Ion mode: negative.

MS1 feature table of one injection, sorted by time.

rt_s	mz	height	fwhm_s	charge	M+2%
869	112.985	1.4e1	8	-	-
869	114.933	2.2e1	7	-	-
869	234.814	1.8e1	4	-	-
869	406.265	1.3e1	5	-	-
870	208.826	1.4e1	5	-	-
870	339.203	9.1e0	3	-	-
870	714.191	7.9e0	5	-	-
871	123.901	1.3e1	11	-	-
871	118.933	1.3e1	5	-	-
872	485.281	3.4e1	22	-	-
872	174.866	2.1e1	4	-	-
872	101.931	2.1e1	7	-	-
872	518.965	1.0e1	6	-	-
873	290.787	8.1e0	3	-	-
873	161.861	6.1e0	2	-	-
874	113.925	2.3e1	3	-	-
874	118.901	1.6e1	5	-	-
874	183.859	1.2e1	4	-	-
874	120.897	9.1e0	9	-	-
875	293.179	2.2e1	7	-	-
875	170.831	1.5e1	4	-	-
875	485.292	3.4e1	4	-	-
875	201.860	1.3e1	5	-	-
875	397.229	8.1e0	4	-	-
876	162.839	8.1e0	6	-	-
876	123.910	7.1e0	3	-	-
876	118.927	1.8e1	8	-	-
876	666.029	8.1e0	4	-	-
877	655.424	2.2e1	7	1	-
877	325.186	4.1e1	6	-	-
878	183.855	9.1e0	5	-	-
880	397.221	8.1e0	6	-	-
880	153.874	8.1e0	5	-	-
880	170.835	1.5e1	6	-	-
881	102.934	1.8e1	7	-	-
881	178.857	8.1e0	5	-	-
881	293.183	2.7e1	5	-	-
881	234.821	1.8e1	7	-	-
881	164.839	7.1e0	3	-	-
882	421.231	1.9e1	14	-	-
882	125.899	1.1e1	3	-	-
882	104.928	8.1e0	4	-	-
883	136.892	3.2e1	13	-	-
883	101.932	2.4e1	13	-	-
883	208.826	1.3e1	3	-	-
883	306.757	5.6e0	7	-	-
883	125.930	3.3e1	5	-	-
883	406.264	1.7e1	8	-	-
884	114.938	2.1e1	7	-	-
884	189.853	1.0e1	4	-	-
884	186.862	5.1e0	4	-	-
884	1131.300	5.1e0	3	-	-
885	272.791	1.9e1	4	-	-
885	184.866	1.6e1	6	-	-
885	113.927	2.1e1	12	-	-
885	162.845	1.0e1	5	-	-
886	531.122	7.4e0	3	-	-
886	174.862	2.8e1	8	-	-
886	210.822	9.6e0	3	-	-
887	208.823	1.2e1	4	-	-
887	132.870	8.8e0	3	-	-
887	201.863	1.5e1	4	-	-
887	170.836	1.0e1	5	-	-
888	713.460	8.0e0	5	-	-
888	216.848	2.0e1	8	-	-
888	272.787	1.3e1	3	-	-
888	197.809	8.4e0	7	-	-
890	170.829	1.4e1	6	-	-
890	123.902	1.2e1	5	-	-
892	293.182	4.3e1	7	-	-
892	101.926	2.3e1	5	-	-
892	234.821	1.4e1	5	-	-
892	102.930	1.2e1	11	-	-
892	223.826	5.1e0	4	-	-
893	136.891	3.2e1	4	-	-
893	102.939	2.0e1	5	-	-
893	208.818	1.1e1	4	-	-
893	486.286	1.1e1	5	-	-
894	113.928	2.6e1	7	-	-
894	135.889	1.1e1	3	-	-
896	118.903	1.4e1	3	-	-
896	713.193	1.1e1	4	-	-
896	170.840	1.3e1	8	-	-
897	174.866	2.4e1	12	-	-
897	421.228	1.8e1	5	-	-
897	208.826	1.8e1	7	-	-
897	172.829	1.0e1	4	-	-
898	241.799	1.6e1	3	-	-
900	102.935	2.1e1	14	-	-
900	123.899	1.3e1	4	-	-
900	407.273	1.0e1	5	-	-
900	113.925	3.2e1	7	-	-
900	283.789	1.2e1	3	-	-
900	341.719	8.1e0	4	-	-
900	433.321	7.9e0	3	-	-
901	112.984	2.9e1	17	-	-
901	184.868	2.0e1	3	-	-
901	208.823	1.9e1	3	-	-
901	234.821	1.8e1	7	-	-
901	518.974	6.1e0	6	-	-
902	141.924	1.0e1	8	-	-
902	144.921	4.5e1	7	-	-
902	174.866	3.0e1	4	-	-
903	272.790	1.7e1	10	-	-
903	485.283	2.8e1	12	-	-
904	114.935	3.4e1	18	-	-
904	184.860	2.0e1	6	-	-
904	170.831	1.0e1	6	-	-
904	691.524	1.0e1	4	-	-
905	201.849	2.2e1	5	-	-
905	714.164	1.0e1	6	-	-
907	293.178	4.3e1	16	-	-
907	136.895	3.7e1	11	-	-
908	174.863	3.7e1	10	-	-
908	241.791	1.1e1	8	-	-
908	272.789	2.6e1	4	-	-
909	183.858	2.1e1	3	-	-
909	184.865	2.5e1	4	-	-
909	176.860	1.6e1	7	-	-
909	465.329	1.4e1	3	-	-
910	136.892	4.1e1	28	-	-
910	713.180	2.2e1	10	-	-
910	197.857	1.7e1	8	-	-
910	109.940	1.0e1	4	-	-
911	531.106	1.3e1	5	-	-
912	113.926	3.2e1	7	-	-
912	406.264	2.3e1	5	1	-
913	214.862	1.2e1	4	-	-
913	274.784	3.8e1	6	-	-
913	174.867	2.4e1	5	-	-
913	118.899	1.1e1	4	-	-
914	325.185	3.3e1	6	-	-
914	118.928	2.5e1	4	-	-
914	146.929	9.8e0	2	-	-
914	396.255	2.0e1	5	-	-
915	201.853	3.3e1	6	-	-
915	112.987	2.6e1	4	-	-
915	197.852	1.7e1	4	-	-
916	120.900	1.1e1	5	-	-
916	316.783	1.5e1	5	-	-
916	234.822	1.5e1	6	-	-
917	197.856	1.7e1	3	-	-
918	144.919	4.3e1	6	-	-
918	118.929	3.2e1	6	-	-
918	208.824	2.4e1	16	-	-
919	198.856	1.3e1	5	-	-
920	637.148	1.3e1	5	-	-
920	798.475	9.1e0	4	-	-
920	308.749	2.1e1	5	-	-
921	457.318	2.9e1	5	-	-
922	113.924	4.1e1	12	-	-
922	376.708	1.5e1	5	-	-
922	183.860	1.5e1	8	-	-
924	136.893	3.9e1	26	-	-
924	275.792	1.3e1	3	-	-
924	114.936	3.6e1	3	-	-
924	184.863	2.9e1	15	-	-
924	585.351	1.4e1	2	-	-
925	234.820	2.8e1	10	-	-
925	310.746	1.8e1	5	-	-
926	201.858	3.7e1	6	-	-
927	135.900	1.5e1	4	-	-
927	274.789	4.1e1	14	-	-
927	158.935	1.0e1	3	-	-
928	691.539	1.2e1	4	-	-
929	189.854	1.9e1	11	-	-
929	714.183	1.9e1	4	-	-
929	210.823	1.5e1	6	-	-
930	174.863	3.5e1	10	-	-
930	408.676	1.0e1	3	-	-
930	682.528	9.1e0	3	-	-
930	293.175	3.4e1	11	-	-
930	360.717	1.0e1	3	-	-
931	201.856	3.3e1	5	-	-
931	274.793	3.2e1	4	-	-
931	713.165	2.1e1	3	-	-
931	176.860	1.9e1	6	-	-
931	341.711	1.0e1	5	-	-
931	476.193	1.0e1	4	-	-
932	485.278	3.3e1	3	-	-
932	308.751	2.2e1	9	-	-
932	627.436	3.4e1	4	-	-
932	263.170	1.3e1	9	-	-
933	406.276	2.8e1	11	-	-
933	376.713	1.4e1	4	-	-
933	699.472	1.1e1	3	-	-
934	183.853	2.4e1	4	-	-
934	102.938	2.4e1	9	-	-
934	283.784	1.7e1	3	-	-
934	135.894	1.3e1	4	-	-
935	169.877	1.0e1	5	-	-
935	457.315	1.3e1	7	-	-
935	408.674	8.8e0	4	-	-
936	290.783	2.4e1	5	-	-
936	217.857	1.6e1	3	-	-
937	416.704	7.3e0	4	-	-
938	272.785	1.8e1	4	-	-
938	169.878	1.6e1	5	-	-
940	713.174	3.3e1	7	-	-
940	234.815	2.2e1	5	-	-
